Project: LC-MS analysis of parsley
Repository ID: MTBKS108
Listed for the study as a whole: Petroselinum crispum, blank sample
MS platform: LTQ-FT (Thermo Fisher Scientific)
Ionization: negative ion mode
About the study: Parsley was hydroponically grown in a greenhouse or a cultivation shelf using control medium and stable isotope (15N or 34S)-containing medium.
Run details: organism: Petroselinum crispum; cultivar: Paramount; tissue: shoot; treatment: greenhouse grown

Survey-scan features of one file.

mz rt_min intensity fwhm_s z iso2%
562.677 11.03 3.8e4 16 - -
476.718 11.03 3.2e4 16 - -
1076.359 11.03 2.4e4 9 - -
750.562 11.03 2.0e4 9 - -
528.680 11.03 1.9e4 9 - -
690.597 11.03 1.9e4 11 1 -
308.795 11.03 1.9e4 11 - -
730.598 11.07 6.7e4 16 - -
1066.445 11.07 3.0e4 9 - -
388.798 11.07 2.7e4 18 - -
813.562 11.07 2.0e4 13 - -
683.643 11.07 1.9e4 13 - -
984.481 11.07 1.8e4 7 - -
890.567 11.11 9.3e4 13 - -
808.605 11.11 8.4e4 11 - -
640.682 11.11 7.7e4 9 - -
892.565 11.11 6.9e4 13 - -
724.643 11.11 6.6e4 11 - -
556.721 11.11 5.7e4 13 - -
472.760 11.11 3.1e4 22 - -
706.671 11.11 3.0e4 11 - -
894.562 11.11 2.4e4 11 - -
960.556 11.11 2.2e4 20 - -
810.602 11.11 2.2e4 22 - -
726.640 11.11 2.0e4 22 - -
1228.411 11.15 4.0e4 8 - -
1226.412 11.15 2.7e4 10 - -
978.532 11.15 2.0e4 22 - -
929.573 11.15 1.9e4 20 - -
1312.371 11.15 1.8e4 10 - -
333.059 11.18 5.2e4 8 - -
212.921 11.18 4.7e4 24 - -
668.905 11.18 3.3e4 11 - -
752.865 11.18 2.5e4 8 - -
584.943 11.18 2.2e4 8 - -
603.004 11.21 5.6e4 11 - -
700.714 11.21 5.0e4 27 - -
581.592 11.21 4.4e4 27 - -
686.964 11.21 4.3e4 8 - -
532.793 11.21 4.2e4 27 - -
952.599 11.21 4.1e4 15 - -
526.204 11.21 4.1e4 33 - -
594.868 11.21 3.9e4 11 - -
884.706 11.21 3.6e4 11 - -
259.023 11.21 3.4e4 11 - -
800.746 11.21 3.4e4 11 - -
613.903 11.21 3.2e4 31 - -
968.668 11.21 3.2e4 11 - -
1052.630 11.21 2.7e4 11 - -
552.515 11.21 2.6e4 27 - -
678.829 11.21 2.5e4 11 - -
448.831 11.21 2.5e4 29 - -
632.823 11.21 2.4e4 8 - -
970.666 11.21 2.3e4 8 - -
762.789 11.21 2.2e4 11 - -
886.705 11.21 2.2e4 8 - -
1054.628 11.21 2.1e4 8 - -
876.625 11.21 2.0e4 8 1 -
770.925 11.21 2.0e4 8 - -
716.784 11.21 2.0e4 11 - -
426.945 11.21 1.9e4 11 - -
1136.589 11.21 1.8e4 11 - -
802.743 11.21 1.8e4 11 - -
926.592 11.21 1.8e4 20 - -
1136.495 11.24 6.2e4 15 1 105
759.669 11.24 5.8e4 13 1 25
616.754 11.24 5.5e4 24 - -
212.921 11.24 5.3e4 25 - -
675.707 11.24 4.9e4 22 1 -
843.630 11.24 4.7e4 13 1 33
888.607 11.24 4.7e4 24 - -
868.637 11.24 4.5e4 15 - -
674.708 11.24 4.5e4 24 - -
784.675 11.24 4.4e4 17 - -
927.591 11.24 4.2e4 13 1 -
758.669 11.24 4.1e4 15 - -
1222.455 11.24 4.1e4 13 - -
804.645 11.24 4.1e4 27 - -
720.683 11.24 4.1e4 27 - -
786.673 11.24 3.4e4 15 - -
870.635 11.24 3.4e4 13 - -
1220.457 11.24 3.4e4 13 1 -
842.630 11.24 3.3e4 22 - -
954.597 11.24 3.1e4 15 - -
972.569 11.24 3.1e4 27 - -
510.907 11.24 3.1e4 11 - -
364.870 11.24 2.9e4 15 - -
480.448 11.24 2.9e4 38 - -
1036.560 11.24 2.9e4 15 - -
702.713 11.24 2.8e4 24 - -
690.634 11.24 2.8e4 33 - -
1012.551 11.24 2.8e4 11 - -
835.643 11.24 2.8e4 8 - -
751.680 11.24 2.7e4 13 1 -
549.770 11.24 2.6e4 29 - -
792.663 11.24 2.5e4 13 1 50
1011.552 11.24 2.5e4 20 - -
618.752 11.24 2.4e4 22 - -
1038.558 11.24 2.4e4 18 - -
1306.418 11.24 2.4e4 8 - -
850.004 11.24 2.2e4 34 - -
442.014 11.24 2.1e4 29 - -
750.682 11.24 2.1e4 15 - -
1095.514 11.24 1.9e4 8 - -
708.701 11.24 1.9e4 16 - -
759.715 11.24 1.9e4 8 - -
709.701 11.24 1.8e4 15 - -
1105.013 11.28 2.9e4 31 - -
1381.251 11.28 2.9e4 31 - -
552.523 11.28 2.8e4 14 - -
1004.562 11.28 2.5e4 31 - -
931.571 11.28 2.3e4 12 - -
465.809 11.28 2.2e4 24 - -
1014.532 11.28 2.0e4 20 - -
409.276 11.28 2.0e4 46 - -
667.721 11.28 1.8e4 16 - -
961.584 11.28 1.8e4 13 1 -
736.669 11.32 6.3e4 21 - -
650.009 11.32 4.3e4 43 - -
805.629 11.32 2.6e4 14 - -
552.507 11.32 2.4e4 52 - -
889.591 11.32 2.2e4 14 - -
719.670 11.32 1.9e4 12 - -
348.854 11.36 7.9e4 11 - -
974.537 11.36 7.6e4 11 1 94
1060.497 11.36 7.1e4 11 - -
686.696 11.36 6.9e4 11 - -
1058.499 11.36 6.2e4 11 1 -
602.736 11.36 5.9e4 9 - -
652.709 11.36 5.9e4 9 - -
518.775 11.36 5.5e4 9 - -
638.693 11.36 5.3e4 11 - -
581.601 11.36 5.2e4 22 - -
650.024 11.36 4.9e4 16 - -
526.211 11.36 4.8e4 22 - -
1142.460 11.36 4.5e4 12 - -
1144.459 11.36 4.5e4 14 - -
846.611 11.36 3.8e4 14 1 -
1120.623 11.36 3.5e4 60 - -
761.651 11.36 3.4e4 16 - -
1182.416 11.36 3.3e4 16 - -
386.810 11.36 3.0e4 9 - -
470.771 11.36 2.9e4 9 - -
1180.418 11.36 2.9e4 11 - -
1062.496 11.36 2.8e4 14 - -
434.813 11.36 2.7e4 9 - -
1122.372 11.36 2.6e4 63 - -
790.641 11.36 2.6e4 12 - -
845.612 11.36 2.5e4 20 - -
849.594 11.36 2.4e4 9 - -
894.573 11.36 2.4e4 9 - -
768.659 11.36 2.4e4 9 - -
706.680 11.36 2.2e4 9 - -
674.489 11.36 2.0e4 75 - -
520.468 11.36 1.8e4 82 - -
554.732 11.40 5.2e4 11 - -
762.651 11.40 3.5e4 12 1 -
967.432 11.40 3.4e4 68 - -
264.893 11.40 3.2e4 14 - -
887.593 11.40 3.0e4 27 - -
930.571 11.40 2.8e4 20 - -
803.631 11.40 2.6e4 22 - -
581.560 11.40 2.1e4 27 - -
526.174 11.40 2.0e4 18 - -
480.494 11.40 1.9e4 75 - -
1057.512 11.40 1.8e4 22 - -
636.724 11.44 3.4e4 27 - -
748.650 11.44 3.1e4 77 - -
633.731 11.44 2.6e4 24 - -
719.688 11.44 2.5e4 27 - -
581.581 11.47 6.8e4 27 - -
526.195 11.47 6.4e4 40 - -
480.438 11.47 5.2e4 18 - -
613.890 11.47 4.3e4 25 - -
1056.533 11.47 2.5e4 24 - -
841.133 11.47 2.3e4 79 - -
846.080 11.47 2.3e4 62 1 -
520.343 11.47 2.0e4 55 - -
468.801 11.47 1.9e4 27 - -
896.751 11.47 1.8e4 9 - -
671.967 11.47 1.8e4 42 - -
876.580 11.51 9.8e4 11 - -
454.776 11.51 9.5e4 9 - -
540.735 11.51 8.9e4 9 - -
874.582 11.51 8.5e4 9 1 -
960.541 11.51 7.6e4 11 - -
370.815 11.51 6.9e4 11 - -
958.543 11.51 6.9e4 9 - -
212.921 11.51 5.8e4 11 - -
649.998 11.51 5.6e4 16 - -
286.854 11.51 5.0e4 9 - -
1042.505 11.51 4.8e4 9 - -
456.774 11.51 4.6e4 9 - -
614.746 11.51 4.4e4 75 - -
562.957 11.51 4.4e4 77 - -
298.881 11.51 4.3e4 31 - -
794.615 11.51 4.2e4 9 - -
612.670 11.51 4.0e4 14 - -
750.211 11.51 4.0e4 75 - -
690.624 11.51 3.9e4 14 - -
626.694 11.51 3.8e4 9 - -
561.200 11.51 3.7e4 73 - -
517.721 11.51 3.6e4 77 - -
710.655 11.51 3.4e4 9 - -
442.003 11.51 3.2e4 18 - -
1104.986 11.51 3.1e4 36 - -
563.839 11.51 3.0e4 68 - -
747.095 11.51 2.9e4 79 - -
309.023 11.51 2.9e4 11 - -
334.853 11.51 2.8e4 14 - -
225.062 11.51 2.7e4 9 - -
789.281 11.51 2.6e4 11 - -
356.456 11.51 2.6e4 18 - -
677.028 11.51 2.5e4 75 - -
520.719 11.51 2.4e4 77 - -
644.868 11.51 2.3e4 9 - -
482.105 11.51 2.3e4 38 - -
760.723 11.51 2.2e4 14 - -
749.638 11.51 2.2e4 14 - -
502.274 11.51 2.1e4 18 - -
1348.937 11.51 2.1e4 53 - -
920.824 11.51 1.9e4 11 - -
1354.018 11.51 1.9e4 40 - -
615.798 11.51 1.8e4 66 - -
581.572 11.55 5.7e4 30 - -
526.186 11.55 5.5e4 20 - -
843.105 11.55 4.7e4 84 - -
964.836 11.55 4.2e4 82 - -
552.499 11.55 3.9e4 16 - -
736.658 11.55 3.8e4 18 - -
959.687 11.55 3.7e4 80 - -
612.651 11.55 3.6e4 75 - -
392.984 11.55 3.5e4 11 - -
480.433 11.55 3.5e4 25 - -
560.325 11.55 3.2e4 66 - -
1125.886 11.55 2.2e4 54 - -
476.946 11.55 2.2e4 11 - -
483.076 11.55 2.1e4 77 - -
1343.897 11.55 1.9e4 44 - -
611.608 11.55 1.8e4 35 - -
610.570 11.55 1.8e4 70 - -
225.062 11.59 4.6e4 9 - -
962.255 11.59 4.5e4 77 - -
675.756 11.59 2.8e4 64 - -
1127.651 11.59 2.6e4 69 - -
481.137 11.59 2.2e4 75 - -
284.099 11.63 6.6e4 7 - -
526.214 11.63 3.5e4 28 - -
480.452 11.66 3.1e4 18 - -
552.518 11.66 2.5e4 8 - -
690.648 11.66 2.5e4 8 - -
215.032 11.66 2.4e4 9 - -
442.016 11.66 2.1e4 8 - -
850.014 11.66 1.8e4 24 - -
526.207 11.70 4.3e4 11 - -
316.055 11.73 2.1e4 9 - -
403.019 11.73 2.1e4 8 - -
329.087 11.77 5.9e4 15 - -
561.111 11.77 2.1e4 9 - -
480.458 11.77 2.1e4 19 - -
474.146 11.77 2.0e4 20 - -
650.042 11.80 3.5e4 13 - -
328.128 11.80 3.0e4 13 - -
613.929 11.80 2.9e4 17 - -
480.468 11.80 2.7e4 17 - -
690.668 11.80 2.5e4 13 - -
341.109 11.80 2.3e4 23 - -
671.202 11.80 2.0e4 13 - -
145.062 11.84 7.2e4 13 - -
581.618 11.84 4.2e4 17 - -
526.227 11.84 3.9e4 13 - -
284.138 11.84 3.5e4 15 - -
474.197 11.84 3.3e4 11 - -
145.062 11.84 3.3e4 13 - -
533.307 11.84 2.5e4 9 - -
875.422 11.84 1.8e4 9 - -
578.256 11.84 1.8e4 11 - -
626.254 11.88 4.5e4 13 1 26
736.345 11.88 4.3e4 11 1 -
381.199 11.88 2.6e4 13 - -
636.283 11.88 2.4e4 9 - -
670.243 11.88 1.9e4 11 - -
415.157 11.92 5.7e4 11 - -
341.109 11.92 2.6e4 10 - -
377.086 11.96 7.1e4 19 - -
526.221 11.96 3.1e4 32 - -
395.215 11.96 2.5e4 8 - -
379.083 11.96 2.2e4 19 - -
736.696 11.96 2.2e4 45 - -
579.178 11.99 2.2e4 13 - -
385.146 11.99 2.0e4 10 - -
507.157 11.99 1.8e4 8 - -
237.061 12.02 2.7e4 15 1 -
439.086 12.02 2.5e4 15 - -
396.199 12.02 2.4e4 10 - -
215.032 12.02 2.3e4 8 - -
581.580 12.02 2.2e4 10 - -
1381.221 12.02 2.1e4 16 - -
325.126 12.05 8.8e4 10 1 -
195.051 12.05 7.6e4 23 1 -
195.051 12.05 7.6e4 25 1 -
403.148 12.05 6.3e4 10 1 -
386.130 12.05 5.4e4 8 1 -
416.141 12.05 3.7e4 10 1 -
355.088 12.05 3.3e4 19 - -
331.055 12.05 3.0e4 12 - -
650.012 12.05 3.0e4 25 - -
345.104 12.05 2.1e4 10 - -
165.040 12.05 2.0e4 16 - -
650.214 12.09 8.2e4 11 1 -
146.046 12.09 6.4e4 14 - -
417.125 12.09 4.4e4 11 - -
375.114 12.09 3.1e4 12 - -
277.033 12.09 2.8e4 11 - -
650.038 12.09 2.7e4 25 - -
146.046 12.09 2.4e4 14 - -
535.151 12.09 2.1e4 12 - -
649.231 12.09 2.0e4 17 - -
601.138 12.09 1.8e4 15 - -
225.061 12.13 6.4e4 14 1 -
215.032 12.13 4.3e4 13 - -
215.033 12.13 4.2e4 11 - -
395.096 12.13 2.8e4 11 - -
526.229 12.13 2.0e4 11 - -
225.062 12.17 9.6e4 30 1 -
405.125 12.17 4.7e4 13 - -
328.125 12.20 6.9e4 15 1 -
181.071 12.23 7.3e4 8 - -
217.048 12.23 5.3e4 21 - -
377.130 12.23 2.2e4 23 - -
217.049 12.26 5.4e4 19 - -
219.046 12.26 2.0e4 19 - -
279.049 12.26 1.8e4 12 - -
399.127 12.33 2.7e4 13 - -
409.156 12.37 5.5e4 17 1 -
237.061 12.41 4.4e4 13 1 -
537.167 12.41 3.5e4 19 - -
279.049 12.41 2.4e4 11 - -
872.264 12.41 2.3e4 9 - -
519.179 12.44 6.9e4 13 1 -
419.140 12.44 6.5e4 17 1 -
441.101 12.44 5.2e4 15 - -
379.101 12.44 5.0e4 11 - -
687.255 12.44 4.0e4 11 - -
239.077 12.44 3.7e4 13 - -
489.194 12.44 3.3e4 13 1 -
179.056 12.44 2.5e4 17 - -
785.232 12.44 2.3e4 13 - -
1032.300 12.44 2.2e4 9 - -
539.183 12.44 2.2e4 13 - -
863.310 12.44 2.0e4 11 - -
723.232 12.44 1.9e4 9 - -
381.098 12.44 1.9e4 11 - -
847.292 12.48 9.1e4 9 1 -
347.120 12.48 8.6e4 17 - -
649.231 12.48 8.4e4 9 1 7
731.245 12.48 8.1e4 9 1 -
526.205 12.48 4.6e4 24 - -
613.908 12.48 3.1e4 30 - -
736.686 12.48 3.0e4 26 - -
690.644 12.48 3.0e4 19 - -
633.128 12.48 2.9e4 9 - -
1381.249 12.48 2.8e4 36 - -
685.240 12.48 2.8e4 11 - -
341.109 12.48 2.7e4 10 - -
859.256 12.48 2.5e4 15 1 -
569.193 12.48 2.4e4 11 - -
583.209 12.48 2.4e4 11 - -
1004.555 12.48 1.8e4 34 - -
1148.360 12.48 1.8e4 13 - -
237.062 12.52 8.0e4 15 1 -
883.270 12.52 6.7e4 8 1 32
1023.347 12.52 6.4e4 15 1 22
699.219 12.52 6.1e4 17 1 -
637.194 12.52 5.1e4 13 - -
207.051 12.52 5.0e4 17 - -
225.062 12.52 4.8e4 13 - -
581.599 12.52 4.5e4 29 - -
743.246 12.52 4.1e4 10 - -
650.020 12.52 3.8e4 38 - -
945.270 12.52 3.6e4 17 1 -
345.104 12.52 3.4e4 19 - -
1085.363 12.52 3.3e4 15 1 -
697.204 12.52 3.1e4 17 - -
943.255 12.52 3.0e4 17 1 -
552.519 12.52 2.5e4 29 - -
976.296 12.52 2.5e4 8 - -
729.230 12.52 2.3e4 13 - -
845.277 12.52 2.1e4 8 - -
1105.013 12.52 2.1e4 34 - -
593.157 12.52 2.1e4 15 - -
850.017 12.52 2.0e4 21 - -
1043.306 12.55 9.6e4 10 1 31
1105.307 12.55 6.9e4 13 1 -
690.633 12.55 3.1e4 32 - -
1154.382 12.55 3.0e4 13 - -
1013.341 12.55 2.8e4 13 - -
1104.998 12.55 2.5e4 19 - -
881.254 12.55 2.5e4 10 - -
375.115 12.55 2.5e4 19 - -
